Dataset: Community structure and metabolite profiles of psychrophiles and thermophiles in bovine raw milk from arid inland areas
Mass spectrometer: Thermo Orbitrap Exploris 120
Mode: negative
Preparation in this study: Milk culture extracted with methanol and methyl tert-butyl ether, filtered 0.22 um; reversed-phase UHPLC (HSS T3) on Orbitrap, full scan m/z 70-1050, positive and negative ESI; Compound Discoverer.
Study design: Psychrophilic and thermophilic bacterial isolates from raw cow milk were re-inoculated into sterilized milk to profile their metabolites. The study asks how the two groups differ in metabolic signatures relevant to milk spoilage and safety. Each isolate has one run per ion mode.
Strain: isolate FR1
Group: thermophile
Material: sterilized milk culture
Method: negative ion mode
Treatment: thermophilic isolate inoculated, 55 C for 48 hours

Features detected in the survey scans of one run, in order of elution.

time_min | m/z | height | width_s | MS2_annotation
4.04 | 564.4147 | 4.5e5 | 2 |
4.06 | 259.9556 | 6.5e5 | 2 |
4.08 | 116.9289 | 1.4e6 | 6 |
4.12 | 723.5052 | 8.1e5 | 2 |
4.12 | 713.4764 | 4.0e5 | 2 |
4.12 | 795.4356 | 3.8e5 | 2 |
4.13 | 925.5142 | 3.1e5 | 2 |
4.14 | 227.1295 | 5.0e5 | 3 |
4.14 | 247.0077 | 1.0e7 | 2 |
4.14 | 535.0604 | 3.5e5 | 2 |
4.16 | 233.0284 | 1.4e7 | 2 |
4.16 | 134.8950 | 5.2e5 | 14 |
4.16 | 332.9540 | 4.5e5 | 2 |
4.16 | 216.8543 | 3.8e5 | 4 |
4.16 | 521.0809 | 4.9e5 | 2 |
4.17 | 116.9289 | 1.5e6 | 5 |
4.19 | 116.9289 | 1.6e6 | 5 |
4.21 | 235.0441 | 1.1e6 | 2 |
4.23 | 242.1768 | 4.6e5 | 2 | C13H24NO3-
4.27 | 344.0563 | 3.1e6 | 3 |
4.28 | 302.0137 | 3.0e5 | 2 |
4.28 | 116.9289 | 1.5e6 | 4 |
4.29 | 247.0441 | 2.0e6 | 2 |
4.31 | 785.3651 | 2.9e5 | 2 |
4.32 | 383.1389 | 2.6e6 | 2 |
4.35 | 187.1344 | 4.7e5 | 2 |
4.35 | 247.0441 | 2.4e6 | 2 |
4.35 | 116.9289 | 1.3e6 | 2 |
4.38 | 116.9289 | 1.2e6 | 2 |
4.38 | 320.1182 | 7.5e5 | 2 |
4.40 | 285.2079 | 3.7e5 | 2 |
4.42 | 116.9289 | 1.4e6 | 2 |
4.45 | 209.0858 | 3.3e6 | 2 | C8H17O4S-
4.48 | 116.9289 | 1.5e6 | 4 |
4.49 | 334.1338 | 1.4e7 | 2 | C14H24NO6S-
4.49 | 333.0509 | 5.0e5 | 25 |
4.49 | 287.0452 | 4.4e5 | 25 |
4.50 | 379.9242 | 3.1e5 | 2 |
4.52 | 251.0965 | 4.2e5 | 2 |
4.55 | 328.0616 | 4.2e5 | 2 |
4.57 | 116.9289 | 1.9e6 | 6 |
4.62 | 116.9289 | 2.0e6 | 3 |
4.64 | 353.1284 | 3.1e5 | 2 |
4.67 | 116.9289 | 2.2e6 | 5 |
4.70 | 134.8951 | 6.3e5 | 17 |
4.70 | 321.1021 | 3.4e7 | 2 |
4.71 | 255.0733 | 1.7e6 | 28 |
4.72 | 293.1766 | 6.4e6 | 3 | C17H25O4-
4.72 | 236.1060 | 4.4e5 | 3 |
4.72 | 221.1551 | 3.0e5 | 2 |
4.73 | 393.1019 | 6.6e5 | 2 |
4.73 | 117.9290 | 2.9e5 | 5 |
4.74 | 194.9064 | 4.1e6 | 48 |
4.74 | 195.9063 | 6.8e5 | 59 |
4.74 | 308.9933 | 5.2e5 | 25 |
4.74 | 272.8840 | 3.9e5 | 60 |
4.75 | 116.9289 | 2.5e6 | 2 |
4.77 | 116.9289 | 2.5e6 | 3 |
4.83 | 117.9290 | 2.9e5 | 5 |
4.85 | 116.9289 | 2.5e6 | 4 |
4.85 | 134.8951 | 5.9e5 | 9 |
4.86 | 215.1658 | 3.6e5 | 2 |
4.89 | 100.9340 | 3.5e5 | 10 |
4.90 | 117.9290 | 2.9e5 | 8 |
4.90 | 116.9289 | 2.5e6 | 3 |
4.92 | 412.9674 | 6.4e5 | 2 |
4.92 | 368.9774 | 3.1e5 | 3 |
5.04 | 421.1667 | 4.6e5 | 5 |
5.08 | 116.9289 | 2.6e6 | 10 |
5.09 | 425.1981 | 1.3e6 | 2 |
5.11 | 437.1981 | 7.7e5 | 3 | C26H29O6-
5.13 | 116.9289 | 2.5e6 | 3 |
5.15 | 239.1296 | 6.7e5 | 3 |
5.19 | 116.9289 | 2.5e6 | 5 |
5.20 | 435.1823 | 2.8e6 | 3 | C26H27O6-
5.21 | 425.1980 | 1.0e6 | 3 | C25H29O6-
5.27 | 437.1980 | 3.1e5 | 2 | C26H29O6-
5.30 | 117.9290 | 3.1e5 | 21 |
5.33 | 116.9289 | 2.6e6 | 6 |
5.33 | 316.8911 | 3.2e5 | 62 |
5.34 | 297.1537 | 2.1e6 | 3 |
5.34 | 216.8543 | 5.4e5 | 8 |
5.34 | 365.0740 | 4.7e5 | 2 |
5.34 | 625.2412 | 3.6e5 | 2 |
5.34 | 294.8320 | 3.4e5 | 4 |
5.34 | 338.1983 | 3.0e5 | 2 |
5.35 | 265.1486 | 1.2e7 | 2 |
5.35 | 667.2886 | 6.7e5 | 2 |
5.36 | 425.1980 | 6.8e5 | 2 | C25H29O6-
5.37 | 116.9289 | 2.5e6 | 6 |
5.43 | 272.9716 | 3.7e5 | 68 |
5.45 | 429.2981 | 3.1e5 | 2 | C22H41N2O6-
5.46 | 117.9290 | 3.0e5 | 12 |
5.48 | 239.0603 | 3.0e6 | 3 |
5.48 | 223.0289 | 1.1e6 | 3 |
5.48 | 240.0595 | 4.0e5 | 3 |
5.49 | 241.0571 | 3.2e5 | 3 |
5.49 | 116.9289 | 2.5e6 | 5 |
5.53 | 311.1695 | 6.9e6 | 3 |
5.53 | 411.0948 | 3.5e5 | 3 |
5.54 | 425.1979 | 1.5e6 | 3 | C25H29O6-
5.54 | 713.3102 | 3.1e5 | 5 |
5.56 | 134.8951 | 1.5e6 | 28 |
5.57 | 309.1750 | 5.3e6 | 2 |
5.57 | 711.3148 | 4.0e5 | 2 |
5.58 | 447.0847 | 3.7e5 | 3 |
5.61 | 116.9289 | 2.4e6 | 3 |
5.62 | 395.0615 | 5.2e5 | 27 |
5.65 | 517.0838 | 3.2e5 | 21 |
5.69 | 353.2011 | 4.0e6 | 2 |
5.70 | 116.9289 | 2.1e6 | 1 |
5.70 | 511.0974 | 4.7e5 | 3 |
5.71 | 134.8951 | 1.7e6 | 5 |
5.71 | 144.9239 | 6.0e5 | 21 |
5.72 | 727.3248 | 4.3e5 | 3 |
5.73 | 325.1851 | 9.1e6 | 3 |
5.73 | 425.1103 | 4.6e5 | 3 |
5.73 | 169.8345 | 2.9e5 | 52 |
5.74 | 293.1799 | 1.5e7 | 2 |
5.74 | 695.3197 | 1.5e6 | 2 |
5.74 | 393.1053 | 5.9e5 | 2 |
5.74 | 773.2971 | 3.9e5 | 2 |
5.74 | 755.2863 | 3.1e5 | 2 |
5.76 | 397.2273 | 2.1e6 | 2 |
5.77 | 901.3445 | 6.5e5 | 3 |
5.77 | 883.3337 | 6.1e5 | 2 |
5.78 | 421.2274 | 4.6e7 | 2 | C20H37O7S-
5.78 | 823.3673 | 2.5e6 | 2 |
5.78 | 521.1531 | 1.7e6 | 2 |
5.78 | 843.4625 | 3.5e5 | 2 | C40H75O14S2-
5.78 | 888.5202 | 3.5e5 | 2 |
5.79 | 796.4813 | 2.0e6 | 2 |
5.80 | 420.2515 | 3.0e6 | 3 |
5.80 | 374.2456 | 1.2e6 | 3 |
5.80 | 575.1105 | 4.6e5 | 3 |
5.80 | 492.1821 | 5.3e5 | 3 |
5.80 | 437.2415 | 3.8e5 | 2 |
5.81 | 116.9289 | 2.5e6 | 4 |
5.81 | 100.9340 | 1.8e6 | 60 |
5.81 | 441.2536 | 1.4e6 | 2 |
5.82 | 117.9290 | 2.9e5 | 3 |
5.83 | 116.9289 | 2.3e6 | 14 |
5.85 | 485.2832 | 5.7e6 | 2 |
5.85 | 887.4233 | 6.0e5 | 2 |
5.86 | 459.2036 | 1.2e6 | 3 |
5.86 | 515.0863 | 7.8e5 | 15 |
5.88 | 529.3065 | 3.7e5 | 2 |
5.89 | 639.1231 | 3.2e5 | 3 |
5.91 | 741.3404 | 3.2e5 | 3 |
5.91 | 339.2005 | 8.0e6 | 3 |
5.91 | 439.1262 | 2.9e5 | 2 |
5.92 | 519.0676 | 3.7e5 | 36 |
5.93 | 371.0668 | 3.0e5 | 3 |
5.95 | 440.1066 | 4.0e5 | 35 |
5.97 | 337.2064 | 2.7e6 | 2 |
5.97 | 459.2038 | 3.9e5 | 3 |
5.99 | 491.2677 | 3.8e5 | 2 |
5.99 | 437.1086 | 3.0e6 | 35 |
6.00 | 271.2286 | 6.9e5 | 11 | C16H31O3-
6.01 | 439.1056 | 1.4e6 | 36 |
6.03 | 497.0757 | 1.3e6 | 42 |
6.03 | 438.1096 | 9.2e5 | 35 |
6.03 | 524.0948 | 4.6e5 | 43 |
6.04 | 413.1980 | 3.2e5 | 5 |
6.06 | 517.1267 | 1.4e6 | 6 |
6.06 | 703.1358 | 3.2e5 | 4 |
6.07 | 473.2835 | 3.3e6 | 2 |
6.07 | 875.4232 | 6.1e5 | 3 |
6.07 | 201.0410 | 3.6e5 | 81 | C8H9O6-
6.09 | 617.1576 | 3.2e5 | 3 |
6.09 | 381.2324 | 1.9e6 | 2 |
6.10 | 295.2287 | 5.6e5 | 3 |
6.11 | 466.1249 | 3.3e5 | 35 |
6.11 | 464.1277 | 2.1e6 | 35 |
6.13 | 321.2114 | 7.9e5 | 2 |
6.13 | 767.1497 | 3.0e5 | 4 |
6.13 | 160.9360 | 2.9e5 | 48 |
6.14 | 581.1398 | 4.3e6 | 5 |
6.14 | 465.1287 | 6.5e5 | 35 |
6.14 | 681.1701 | 4.7e5 | 3 |
6.16 | 134.8951 | 2.6e6 | 27 |
6.16 | 116.9289 | 2.3e6 | 5 |
6.16 | 425.2588 | 1.1e6 | 2 |
6.17 | 269.2130 | 3.4e5 | 9 |
6.17 | 872.4506 | 2.9e6 | 2 |
6.17 | 533.1217 | 1.6e6 | 3 |
6.17 | 882.4795 | 3.2e5 | 2 |
6.18 | 313.0794 | 8.4e6 | 2 |
6.18 | 297.0480 | 9.4e5 | 2 |
6.19 | 831.1611 | 3.9e5 | 3 |
6.20 | 745.1830 | 4.8e5 | 3 |
6.20 | 645.1525 | 7.1e6 | 4 |
6.20 | 717.0834 | 4.0e5 | 4 |
6.21 | 469.2852 | 6.6e5 | 2 |
6.23 | 295.1411 | 4.9e6 | 2 |
6.23 | 249.1355 | 2.2e6 | 3 |
6.23 | 895.1731 | 3.6e5 | 3 |
6.23 | 597.1347 | 3.6e6 | 3 |
6.24 | 513.3116 | 3.5e5 | 2 |
6.25 | 809.1953 | 4.4e5 | 3 |
